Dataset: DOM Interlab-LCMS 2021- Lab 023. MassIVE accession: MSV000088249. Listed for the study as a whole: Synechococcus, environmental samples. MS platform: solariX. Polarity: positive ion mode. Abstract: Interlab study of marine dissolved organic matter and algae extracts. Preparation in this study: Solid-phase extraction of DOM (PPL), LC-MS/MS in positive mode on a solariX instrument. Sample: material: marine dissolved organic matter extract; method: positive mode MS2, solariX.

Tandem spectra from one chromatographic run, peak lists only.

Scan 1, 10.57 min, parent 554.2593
m/z          intensity
=========================
313.276      100
331.286      22
521.205      17
537.237      15
537.200      14
539.216      12
507.189      11
519.226      11
535.220      11
503.194      11
539.291      10
519.189      9
539.252      8
489.178      8
535.184      8
505.209      8
517.210      7
505.173      7
521.240      7
503.230      7
554.262      7
552.248      7
521.169      7
539.179      6
519.262      6
535.257      6
518.213      6
507.225      6
517.246      5
475.163      5

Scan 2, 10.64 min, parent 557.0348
m/z          intensity
=========================
288.291      100
313.276      47
331.286      11
314.279      8
523.221      5
507.189      4
521.205      4

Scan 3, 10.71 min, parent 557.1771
m/z          intensity
=========================
313.276      100
241.237      36
331.286      23
314.279      19
521.205      9
539.215      9
523.220      8
539.292      8
507.189      7
521.241      7
523.184      7
332.290      7
289.298      6
525.200      6
541.231      6
539.252      6
509.204      6
491.194      5
357.313      5
505.210      5
525.237      4
176.970      4
511.184      4
543.210      4
539.179      4
323.151      4

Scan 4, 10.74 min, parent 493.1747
m/z          intensity
=========================
241.237      100
475.199      65
165.049      60
477.214      60
461.183      58
459.204      54
477.178      50
493.172      44
479.194      43
491.193      43
491.230      39
443.172      36
459.168      34
475.235      34
463.163      32
461.219      29
459.241      27
445.188      27
457.188      27
447.204      25
457.224      24
473.219      24
417.193      24
445.152      24
427.177      23
417.157      22
433.189      21
473.183      20
477.250      20
441.194      20
431.209      20
441.157      20
429.193      19
431.173      19
478.217      19
475.163      19

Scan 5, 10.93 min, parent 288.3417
m/z          intensity
=========================
268.265      100
286.276      24
269.268      23
270.281      14
150.822      12
213.114      9
223.098      8
193.124      7
244.265      7
195.103      6
239.129      6
176.970      6
177.092      6
179.108      5
209.155      5
241.109      5

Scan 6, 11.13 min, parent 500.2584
m/z          intensity
=========================
240.234      100
483.355      26
241.237      18
175.134      7
484.359      7
233.176      7

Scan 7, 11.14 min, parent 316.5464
m/z          intensity
=========================
240.234      100
251.129      37
158.162      16
283.156      7
252.133      5
256.265      4

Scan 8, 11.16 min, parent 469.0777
m/z          intensity
=========================
316.323      100
317.326      35
316.286      22
240.234      13
435.204      12
451.199      11
435.167      11
453.178      10
453.215      10
437.183      10
419.173      10
421.188      9
421.152      8
455.194      8
433.188      8
423.167      7
403.178      7
417.193      6
433.224      5
451.235      5
437.219      5
401.162      5
405.157      5
419.209      5
451.162      5
405.193      5

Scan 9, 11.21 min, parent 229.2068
m/z          intensity
=========================
179.108      100
151.113      36
161.097      17
211.134      11
180.111      9
215.129      6

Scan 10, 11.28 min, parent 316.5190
m/z          intensity
=========================
270.317      100
158.162      9

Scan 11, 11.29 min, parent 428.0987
m/z          intensity
=========================
270.317      100
317.326      28
409.188      17
411.204      14
426.206      14
381.157      13
395.172      13
377.162      12
393.193      12
379.177      11
413.183      10
391.177      9
379.141      9
411.167      9
363.146      8
395.209      8
363.182      7
361.167      6
349.167      6
377.198      5
409.224      5
351.146      5
393.157      5
391.214      5
359.151      5
367.177      5
413.219      5
413.147      5
353.162      5
331.156      4
349.130      4
381.193      4
318.330      4
411.219      4
345.135      4

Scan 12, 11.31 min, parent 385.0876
m/z          intensity
=========================
270.317      100
268.265      21
367.177      11
335.151      9
337.130      9
351.146      8
369.157      7
321.172      7
339.146      6
351.182      6
337.167      6
353.162      6
369.193      6
349.167      6
321.135      5
307.156      5
305.140      5
289.145      5
319.156      5
307.119      4

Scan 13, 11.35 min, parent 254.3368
m/z          intensity
=========================
198.082      100
199.085      9
200.078      4

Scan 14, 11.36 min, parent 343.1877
m/z          intensity
=========================
255.148      100
256.141      14
199.085      13
254.145      10

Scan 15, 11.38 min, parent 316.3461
m/z          intensity
=========================
255.148      100
233.119      69
254.145      57
265.145      48
256.141      44
249.150      39
267.161      33
263.166      16
231.139      16
205.124      14
256.151      14
155.108      14
158.162      14
251.129      12
281.176      12
243.101      12
266.149      12
199.081      10
221.155      10
269.140      9
176.970      9
296.297      8
299.166      8
182.051      8
267.124      8

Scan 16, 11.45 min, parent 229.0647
m/z          intensity
=========================
215.129      100
151.113      40
197.118      40
179.108      37
161.097      26
169.123      25
216.132      14
169.087      6
198.122      4

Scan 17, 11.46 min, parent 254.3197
m/z          intensity
=========================
198.082      100
215.129      64
161.097      13
216.132      12
215.131      11
225.150      10
215.127      10
224.166      9
167.144      9
193.123      8
199.085      6
179.108      6
205.124      6
195.139      5
193.087      5
176.970      5
175.113      5
197.118      5
195.103      5
179.071      5

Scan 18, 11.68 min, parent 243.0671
m/z          intensity
=========================
193.124      100
175.113      24
165.128      23
211.134      21
229.145      14
194.127      14
225.150      11
163.113      7

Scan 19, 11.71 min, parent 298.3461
m/z          intensity
=========================
298.349      100
193.123      45
249.150      18
296.157      12
267.161      10
229.145      9
203.144      8
265.145      7
247.134      7
197.155      6
187.149      6
231.139      6
205.124      6
205.160      5
237.150      5
219.139      5
239.166      5
176.970      5
201.129      4
229.124      4
237.114      4
149.174      4
191.108      4
165.128      4

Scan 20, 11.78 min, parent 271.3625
m/z          intensity
=========================
175.149      100
207.139      55
225.150      42
209.118      36
189.129      29
167.087      22
239.166      22
181.123      20
161.133      20
235.171      16
176.153      15
193.160      14
191.108      13
163.113      12
197.155      12
227.129      11
221.155      10
179.144      10
161.097      9
241.145      9
193.124      9
176.970      9
177.165      8
171.118      8
189.165      8
207.103      7
159.118      7

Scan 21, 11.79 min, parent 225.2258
m/z          intensity
=========================
175.113      100
153.092      79
197.155      78
193.124      72
161.133      66
175.149      56
179.144      52
149.097      50
167.108      40
189.129      34
151.113      28
165.128      27
207.139      27
171.118      24
191.108      22
163.113      22
157.102      21
209.155      19
165.092      18
176.970      17
176.116      16

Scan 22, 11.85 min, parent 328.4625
m/z          intensity
=========================
158.119      100
310.240      72
176.129      53
311.243      15
164.125      11
159.122      9
281.176      8
263.166      5
241.145      5
177.133      4

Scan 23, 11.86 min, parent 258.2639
m/z          intensity
=========================
226.182      100
208.171      21
227.185      15
180.176      10
176.129      5

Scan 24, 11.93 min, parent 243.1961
m/z          intensity
=========================
229.145      100
165.128      40
211.134      31
193.124      19
175.113      19
230.148      14
157.102      9
166.132      5
212.138      4
183.139      4

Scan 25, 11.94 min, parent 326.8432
m/z          intensity
=========================
229.145      100
163.190      12
230.148      11
325.164      9
175.113      8
211.134      6
247.134      6
279.161      5
158.119      5
293.140      4

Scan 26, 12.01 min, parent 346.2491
m/z          intensity
=========================
279.161      100
241.145      38
247.134      31
273.171      22
311.187      22
280.164      19
290.198      14
297.171      12
277.182      7
331.192      6
329.177      6
265.145      6
172.171      5
313.182      5
269.176      5
329.198      5
251.166      5
283.192      4
248.138      4
251.002      4
312.191      4

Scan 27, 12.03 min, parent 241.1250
m/z          intensity
=========================
181.123      100
163.113      77
191.108      77
209.118      34
173.097      31
153.128      29
227.129      27
183.139      16
164.116      12
192.111      12
182.127      11
151.113      7
165.128      7
193.123      6
207.139      5
149.097      5
155.086      5
211.134      4

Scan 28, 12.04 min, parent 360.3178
m/z          intensity
=========================
191.108      100
293.176      75
181.123      72
279.161      28
261.150      24
173.097      21
325.203      20
294.180      15
183.139      12
182.127      8
313.167      6
164.116      5
311.187      5
343.193      5
262.153      5
280.164      5
345.172      5
281.140      4
326.206      4
285.150      4

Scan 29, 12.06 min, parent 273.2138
m/z          intensity
=========================
191.108      100
227.129      89
209.118      65
181.123      54
163.113      37
173.097      21
192.111      16
228.133      12
239.166      11
207.139      10
210.122      10
241.145      9
182.127      8
153.128      8
164.116      6
271.190      4
183.139      4

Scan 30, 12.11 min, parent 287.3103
m/z          intensity
=========================
268.265      100
177.128      88
209.155      78
239.166      67
223.134      47
269.269      40
159.118      38
211.171      21
178.132      17
205.124      16
179.144      13
210.158      10
240.169      10
161.133      9
255.161      8
237.150      8
224.138      6
160.121      5

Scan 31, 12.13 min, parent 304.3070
m/z          intensity
=========================
209.155      100
255.161      70
223.134      60
237.150      38
177.128      33
179.144      22
210.158      15
159.118      14
256.164      12
205.124      11
189.165      8
287.187      7
178.132      7
224.138      7
269.268      7
238.153      5
161.133      4

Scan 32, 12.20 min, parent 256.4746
m/z          intensity
=========================
207.139      100
179.144      59
161.133      33
189.129      21
239.166      15
208.143      13
237.186      12
191.181      11
219.176      10
197.155      8
225.150      7
180.147      7
177.128      6
243.161      5
177.165      5
171.118      4
162.137      4
201.165      4
211.171      4

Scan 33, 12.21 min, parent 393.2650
m/z          intensity
=========================
207.139      100
179.144      63
215.129      44
243.161      32
208.143      20
391.175      17
377.198      16
187.098      14
345.172      14
376.262      13
359.187      12
361.203      12
361.167      10
375.183      9
379.214      8
343.156      8
391.211      8
375.219      8
269.268      7
331.192      7
363.182      6
331.156      6
379.178      6
216.132      6
357.209      6
341.177      6
176.970      5
333.171      5
373.203      5
205.124      5
319.156      5
327.161      5
329.177      5
357.172      5
183.103      5
347.187      5

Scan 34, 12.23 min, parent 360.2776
m/z          intensity
=========================
279.161      100
280.164      17
293.176      16
311.187      13
261.150      7
329.177      7
291.197      7
179.144      6
251.166      6
343.192      6
243.161      6
327.161      5
345.172      5
291.161      5
323.187      5
299.166      5
176.970      5
277.181      5
301.181      5
285.150      4
325.203      4
239.166      4
311.166      4
345.208      4

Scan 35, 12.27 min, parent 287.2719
m/z          intensity
=========================
241.145      100
223.134      72
239.166      43
205.124      40
177.128      16
221.155      14
242.148      13
224.138      11
153.128      10
187.113      9
255.161      9
211.171      8
203.129      7
227.166      7
169.102      7
253.181      6
206.127      6
159.118      6
269.176      5
195.139      5
240.169      5
185.118      5
257.176      5
189.165      4
209.155      4

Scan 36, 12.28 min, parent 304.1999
m/z          intensity
=========================
241.145      100
223.134      75
255.161      56
205.124      30
239.166      18
253.181      14
242.148      14
189.165      12
224.138      9
221.155      8
256.164      7
287.166      7
235.171      7
185.118      7
177.129      7
289.181      6
195.139      5
209.155      5
176.970      4
157.087      4
189.113      4
257.176      4
203.108      4

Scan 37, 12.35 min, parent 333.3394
m/z          intensity
=========================
165.056      100
166.059      11

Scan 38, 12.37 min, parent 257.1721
m/z          intensity
=========================
243.161      100
161.133      57
179.144      53
225.150      38
207.139      31
189.129      26
166.059      17
244.164      15
171.118      10
162.137      9
226.182      7
197.155      5
180.147      5
226.153      5
208.143      5

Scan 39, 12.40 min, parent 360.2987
m/z          intensity
=========================
293.176      100
261.150      46
325.203      27
294.180      23
311.187      19
207.139      18
291.197      14
309.208      12
237.223      12
329.198      10
285.150      8
262.154      7
173.155      7
255.233      7
279.161      6
343.193      6
276.169      6
311.166      6
345.172      6
326.206      6
313.167      6
341.234      5
329.177      5
331.156      5
345.208      5
277.181      5
176.970      5
343.213      5
323.224      5
283.171      5
277.218      5
273.187      5
219.212      4
292.201      4
161.134      4

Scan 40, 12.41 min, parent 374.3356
m/z          intensity
=========================
293.176      100
307.192      76
275.166      33
339.219      23
325.203      22
294.180      19
308.196      17
327.161      6
325.167      6
359.187      6
276.169      6
305.213      6
279.197      6
327.182      5
355.193      5
207.139      5
295.156      5
340.222      5
357.171      5
341.177      5
299.166      4
323.150      4
345.172      4
357.208      4
343.156      4
